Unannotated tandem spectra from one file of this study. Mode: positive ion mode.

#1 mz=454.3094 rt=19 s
(96.0833,35%)
(97.0679,3%)
(114.0924,100%)
(114.1160,6%)
(115.0972,5%)
(121.1058,3%)
(129.1172,7%)
(136.9244,6%)
(153.9979,8%)
(156.1508,4%)
(204.0535,3%)
(209.1641,10%)
(209.1710,8%)
(212.1297,5%)
(324.1902,5%)
(337.1147,5%)
(339.2739,3%)
(435.3313,25%)
(436.3342,7%)
(437.3350,7%)
(454.3076,6%)

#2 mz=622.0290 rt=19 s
(131.9554,6%)
(186.9642,5%)
(186.9663,7%)
(206.9713,5%)
(288.9276,14%)
(345.8223,6%)
(345.8458,1%)
(487.8775,4%)
(555.8537,3%)
(557.6733,3%)
(562.7451,6%)
(570.7960,3%)
(622.0270,100%)
(622.0309,82%)
(622.0349,38%)

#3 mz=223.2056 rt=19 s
(95.0945,2%)
(103.0569,14%)
(108.0868,22%)
(109.0665,12%)
(119.0865,13%)
(125.0998,10%)
(153.1284,11%)
(168.1479,15%)
(179.1838,4%)
(223.2031,15%)
(223.2078,100%)

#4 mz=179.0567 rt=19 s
(103.0569,17%)
(105.0574,17%)
(106.0428,14%)
(108.0555,89%)
(108.0572,33%)
(108.0588,13%)
(109.0599,19%)
(147.0938,15%)
(147.1053,16%)
(151.0918,13%)
(162.0305,16%)
(179.0590,100%)

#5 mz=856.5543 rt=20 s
(103.0761,29%)
(114.0620,9%)
(129.0741,13%)
(133.0870,100%)
(133.0888,32%)
(143.1097,20%)
(177.1231,11%)
(764.4997,5%)
(825.2729,19%)
(839.5204,9%)
(854.4996,25%)
(854.5042,24%)
(856.5472,62%)
(856.5518,19%)
(856.5565,13%)

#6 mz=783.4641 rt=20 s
(99.0821,16%)
(102.0646,17%)
(103.0376,23%)
(113.0617,18%)
(117.0928,22%)
(128.0725,24%)
(129.0939,14%)
(133.0797,17%)
(133.0870,100%)
(147.1034,32%)
(177.1147,35%)
(235.1540,14%)
(363.2393,12%)
(425.2679,21%)
(575.2066,14%)
(635.3480,23%)
(700.4017,13%)
(765.4918,15%)
(767.5262,13%)
(781.3568,14%)
(781.6705,13%)
(783.4653,14%)

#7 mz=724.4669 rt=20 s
(123.0824,33%)
(129.0939,36%)
(131.0729,18%)
(133.0851,39%)
(155.9474,4%)
(212.1044,26%)
(366.2271,22%)
(569.3547,14%)
(707.4579,18%)
(722.4537,100%)
(722.4622,32%)
(724.4684,70%)
(724.4769,55%)

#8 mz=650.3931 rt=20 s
(101.0962,17%)
(103.0777,19%)
(109.0319,15%)
(115.0769,22%)
(131.0711,14%)
(133.0851,55%)
(133.0870,17%)
(133.0888,100%)
(133.0906,18%)
(160.0512,16%)
(177.1378,22%)
(191.1293,17%)
(204.1099,18%)
(339.8942,15%)
(425.2744,30%)
(633.3937,17%)
(633.3977,23%)
(633.4057,21%)
(633.4097,22%)
(633.4136,49%)
(634.3486,19%)
(634.4044,17%)
(634.4442,15%)
(648.3755,16%)
(650.3849,16%)
(650.3930,63%)
(650.3970,34%)
(650.4011,73%)

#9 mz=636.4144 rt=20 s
(103.0216,6%)
(129.1047,7%)
(133.0851,8%)
(133.0870,11%)
(133.0906,7%)
(133.0979,6%)
(145.0502,9%)
(147.0459,6%)
(147.1053,7%)
(263.1496,8%)
(307.1355,7%)
(314.1737,7%)
(314.1765,5%)
(315.1829,8%)
(354.9029,7%)
(360.1948,7%)
(427.2614,5%)
(428.2615,5%)
(557.1733,5%)
(601.3448,5%)
(617.3458,6%)
(619.3853,8%)
(619.3931,10%)
(621.3926,7%)
(636.4120,16%)
(636.4160,100%)
(636.4199,23%)
(636.4240,37%)

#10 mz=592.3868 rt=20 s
(103.0745,44%)
(133.0888,37%)
(147.1034,32%)
(205.1090,28%)
(221.1374,45%)
(265.1658,33%)
(277.1639,36%)
(309.1938,29%)
(323.1667,27%)
(337.2249,34%)
(367.2348,28%)
(382.2543,25%)
(382.2574,27%)
(397.2440,46%)
(411.2615,26%)
(426.2853,31%)
(469.3069,26%)
(517.3251,26%)
(557.3524,34%)
(557.3561,26%)
(575.3658,100%)
(575.3696,23%)
(575.3734,66%)
(575.3772,18%)
(576.3594,46%)
(592.3842,98%)
(592.3881,94%)
(592.3919,78%)

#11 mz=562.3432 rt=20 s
(114.0654,15%)
(133.0888,60%)
(147.0689,17%)
(147.1034,16%)
(155.0803,15%)
(177.1147,38%)
(191.1271,25%)
(192.1334,18%)
(234.1518,18%)
(235.1613,19%)
(250.1658,16%)
(293.1981,25%)
(298.1980,36%)
(338.2268,24%)
(350.2237,24%)
(411.2519,25%)
(425.2744,31%)
(470.3002,15%)
(545.3157,41%)
(545.3525,92%)
(545.3636,28%)
(546.3568,21%)
(547.3361,24%)
(562.3441,100%)

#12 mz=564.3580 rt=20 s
(101.0597,10%)
(103.0681,19%)
(103.0745,14%)
(114.0620,14%)
(133.0870,15%)
(133.0888,24%)
(177.1189,13%)
(221.1421,11%)
(222.1584,14%)
(297.1946,10%)
(320.8245,15%)
(459.2792,11%)
(528.3566,10%)
(546.3605,57%)
(546.3642,25%)
(546.3716,10%)
(547.3398,28%)
(547.3730,10%)
(549.3417,11%)
(562.3441,17%)
(562.3516,14%)
(562.3740,15%)
(562.3778,100%)
(562.3815,31%)
(562.3853,21%)
(564.3507,12%)
(564.3582,18%)
(564.3657,25%)

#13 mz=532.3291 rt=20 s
(115.0769,11%)
(133.0833,7%)
(161.0784,6%)
(161.0864,10%)
(177.1105,9%)
(205.1136,7%)
(219.1257,22%)
(249.1396,7%)
(249.1421,9%)
(263.1522,7%)
(263.1573,13%)
(281.2037,7%)
(323.2150,8%)
(337.1872,10%)
(337.2249,10%)
(363.2393,12%)
(375.0404,8%)
(386.9183,7%)
(439.2704,7%)
(457.2664,6%)
(471.9260,9%)
(515.2927,7%)
(515.3071,31%)
(515.3107,28%)
(517.3215,7%)
(517.3251,6%)
(517.3287,9%)
(532.3342,100%)

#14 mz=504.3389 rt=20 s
(133.0870,66%)
(170.9670,11%)
(177.1147,15%)
(177.1168,22%)
(191.0965,13%)
(219.1281,18%)
(235.1588,16%)
(279.1828,22%)
(279.1854,11%)
(281.1931,12%)
(309.1966,14%)
(323.2122,18%)
(337.2307,11%)
(340.1739,12%)
(367.2379,11%)
(381.2416,12%)
(381.2508,16%)
(453.2943,13%)
(487.3087,36%)
(487.3122,34%)
(487.3157,84%)
(487.3192,11%)
(487.3226,19%)
(487.3959,12%)
(488.3104,14%)
(504.3389,100%)
(504.3425,65%)
(504.3460,33%)

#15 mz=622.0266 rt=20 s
(99.9949,2%)
(105.0039,1%)
(125.9922,2%)
(125.9939,2%)
(147.0056,1%)
(155.9593,2%)
(165.9421,2%)
(168.9747,2%)
(189.9623,2%)
(206.9713,2%)
(210.9667,1%)
(290.9322,2%)
(308.8438,2%)
(362.9111,1%)
(389.1720,2%)
(480.2599,1%)
(524.7739,2%)
(546.7964,1%)
(548.5938,1%)
(558.8868,1%)
(622.0270,32%)
(622.0309,100%)
(622.0349,58%)

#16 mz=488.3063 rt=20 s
(101.0597,20%)
(103.0408,20%)
(133.0870,46%)
(134.0860,18%)
(134.0897,19%)
(147.1053,23%)
(161.0824,23%)
(177.1126,25%)
(177.1147,34%)
(205.1090,23%)
(205.1136,20%)
(219.1234,36%)
(235.1540,19%)
(249.1346,20%)
(293.1899,24%)
(395.2245,17%)
(414.2409,18%)
(443.2970,18%)
(471.2740,19%)
(471.2774,26%)
(471.2843,100%)
(471.2877,60%)
(471.3254,23%)
(473.2899,20%)
(488.2999,28%)
(488.3034,38%)
(488.3069,27%)
(488.3104,40%)

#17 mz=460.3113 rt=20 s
(101.0454,25%)
(103.0216,27%)
(103.0777,32%)
(133.0888,100%)
(145.0692,28%)
(146.0530,28%)
(177.1147,68%)
(177.1168,69%)
(177.1210,32%)
(249.1720,37%)
(279.1775,33%)
(279.1828,27%)
(281.1825,24%)
(283.1734,25%)
(319.2047,38%)
(319.2188,32%)
(322.1392,29%)
(367.2288,23%)
(368.2349,30%)
(401.0831,47%)
(434.8501,26%)
(443.2771,38%)
(443.2837,85%)
(443.2870,27%)
(443.2904,50%)
(443.2970,50%)
(460.3093,43%)
(460.3127,48%)

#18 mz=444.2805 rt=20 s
(121.0866,17%)
(133.0851,22%)
(133.0870,30%)
(147.1053,22%)
(161.0784,14%)
(175.0617,13%)
(175.0994,13%)
(177.1147,19%)
(177.1189,14%)
(205.1045,14%)
(205.1090,17%)
(205.1113,19%)
(219.1234,47%)
(219.1257,41%)
(263.1548,20%)
(280.1844,12%)
(307.1743,16%)
(400.2639,19%)
(427.2483,16%)
(427.2516,14%)
(427.2549,42%)
(427.2581,100%)
(427.2614,22%)
(429.2693,26%)
(429.2726,34%)
(444.2791,12%)
(444.2824,22%)
(444.2857,16%)

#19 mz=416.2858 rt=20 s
(103.0761,12%)
(129.0921,16%)
(130.1572,18%)
(133.0870,28%)
(133.0888,32%)
(147.1034,13%)
(148.1056,13%)
(177.1126,52%)
(177.1147,17%)
(191.1315,16%)
(193.1313,13%)
(219.1281,17%)
(221.1397,18%)
(221.1444,15%)
(258.1035,12%)
(265.1658,18%)
(275.1654,18%)
(279.1801,13%)
(293.1602,14%)
(341.2240,12%)
(354.9744,12%)
(381.2508,16%)
(399.2528,19%)
(399.2623,100%)
(400.2639,16%)
(400.2670,32%)
(401.2667,16%)
(401.2699,26%)

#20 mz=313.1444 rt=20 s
(105.0703,28%)
(118.0729,28%)
(146.0817,20%)
(155.0646,28%)
(157.0763,26%)
(158.0840,32%)
(276.2806,24%)
(296.1195,23%)
(296.1223,16%)
(296.1250,15%)
(297.1320,19%)
(298.1353,16%)
(313.1410,17%)
(313.1438,51%)
(313.1466,100%)

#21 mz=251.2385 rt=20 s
(95.0899,9%)
(97.0664,9%)
(105.1141,3%)
(107.0869,17%)
(111.0809,7%)
(112.0842,5%)
(125.0962,12%)
(125.0980,13%)
(125.0998,16%)
(125.1015,10%)
(126.1022,9%)
(126.1039,4%)
(133.0961,3%)
(138.1049,8%)
(181.1586,7%)
(181.1629,17%)
(251.2367,34%)
(251.2392,100%)
(251.2417,60%)

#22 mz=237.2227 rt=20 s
(95.0884,7%)
(97.0664,37%)
(105.0703,18%)
(111.0793,36%)
(111.0826,20%)
(112.0858,19%)
(113.0986,8%)
(237.2232,100%)

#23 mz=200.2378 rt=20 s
(116.1439,19%)
(116.1456,6%)
(129.1118,7%)
(200.2363,20%)
(200.2385,58%)
(200.2407,100%)

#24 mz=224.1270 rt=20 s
(95.0529,14%)
(95.0884,27%)
(102.0471,36%)
(103.0536,20%)
(103.0552,11%)
(103.0569,26%)
(103.0585,21%)
(105.0476,19%)
(119.0882,18%)
(121.0658,22%)
(121.0675,50%)
(121.0693,15%)
(122.0676,21%)
(125.0715,14%)
(153.1030,20%)
(163.1246,23%)
(165.0537,18%)
(165.0557,20%)
(165.0578,52%)
(165.0598,23%)
(165.1288,4%)
(178.1214,23%)
(195.1041,13%)
(209.1253,20%)
(224.1295,100%)

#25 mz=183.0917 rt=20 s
(101.0390,2%)
(114.0468,3%)
(115.0565,100%)
(116.0571,6%)
(116.0622,5%)
(127.0569,4%)
(128.0510,2%)
(128.0635,5%)
(140.0505,8%)
(141.0584,6%)
(141.0641,3%)
(142.0681,4%)
(154.0685,3%)
(157.0862,3%)
(183.0950,83%)

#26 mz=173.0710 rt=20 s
(101.0406,21%)
(102.0471,23%)
(103.0424,3%)
(103.0552,7%)
(103.0585,7%)
(104.0523,2%)
(117.0603,7%)
(118.0644,1%)
(120.0542,3%)
(126.0365,3%)
(128.0510,39%)
(128.1709,2%)
(129.0400,4%)
(129.0580,22%)
(129.0616,8%)
(130.0419,4%)
(130.0653,8%)
(130.0689,13%)
(133.0542,5%)
(134.0586,4%)
(145.0768,6%)
(146.0607,17%)
(147.0670,5%)
(155.0626,9%)
(156.0659,5%)
(161.0483,3%)
(173.0727,100%)

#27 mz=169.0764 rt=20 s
(96.0818,9%)
(114.0468,6%)
(114.0502,7%)
(115.0531,20%)
(115.0548,50%)
(115.0565,92%)
(116.0435,12%)
(116.0588,25%)
(116.0605,20%)
(117.0569,9%)
(129.0454,8%)
(140.0486,13%)
(140.0542,20%)
(141.0603,39%)
(141.0622,17%)
(142.0681,6%)
(169.0775,77%)
(169.0795,100%)

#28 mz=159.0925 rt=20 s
(103.0552,11%)
(103.0569,29%)
(105.0606,9%)
(114.0468,8%)
(115.0531,18%)
(115.0548,35%)
(115.0565,49%)
(115.0582,16%)
(115.0650,8%)
(117.0603,19%)
(128.0528,12%)
(128.0653,8%)
(130.0653,21%)
(130.0671,50%)
(130.0689,32%)
(132.0680,7%)
(132.0825,11%)
(140.0449,9%)
(140.0486,9%)
(140.0542,7%)
(141.0584,14%)
(142.0643,10%)
(143.0738,10%)
(143.0757,22%)
(157.0783,10%)
(159.0910,31%)
(159.0930,100%)
(159.0950,29%)

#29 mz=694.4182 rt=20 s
(101.0263,14%)
(103.0761,12%)
(103.0777,34%)
(103.0793,20%)
(111.0476,18%)
(115.0786,13%)
(128.0832,14%)
(133.0851,26%)
(133.0870,100%)
(133.0888,46%)
(133.0906,42%)
(134.0915,16%)
(178.1172,16%)
(245.1053,13%)
(245.1375,15%)
(306.2029,11%)
(513.3289,11%)
(538.3341,12%)
(619.4010,18%)
(677.4199,13%)
(677.4446,27%)
(677.4487,14%)
(678.4362,24%)
(692.4032,18%)
(694.4089,13%)
(694.4172,18%)
(694.4214,23%)
(694.4256,33%)

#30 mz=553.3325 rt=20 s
(97.0773,65%)
(130.0509,64%)
(147.0765,68%)
(147.0804,45%)
(148.0844,43%)
(155.1591,34%)
(183.1570,32%)
(184.1572,37%)
(222.0854,57%)
(244.1315,59%)
(310.2173,26%)
(326.2107,23%)
(327.2190,50%)
(372.1053,37%)
(372.1174,29%)
(553.3305,100%)
(553.3342,98%)
(553.3380,48%)

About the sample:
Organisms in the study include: Penicillium atramentosum, Vibrio cholerae O1 biovar El Tor
MS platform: timsTOF fleX
Preparation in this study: LC-TIMS-MS/MS and MALDI-TIMS-qTOF imaging on a timsTOF fleX; samples at 1 mg/mL in methanol.
Sample: method: timsTOF fleX
Dataset: TIMSCONVERT Raw Data LC-TIMS-MS/MS MALDI-TIMS-qTOF-DD MAALDI-TIMS-qTOF-IMS
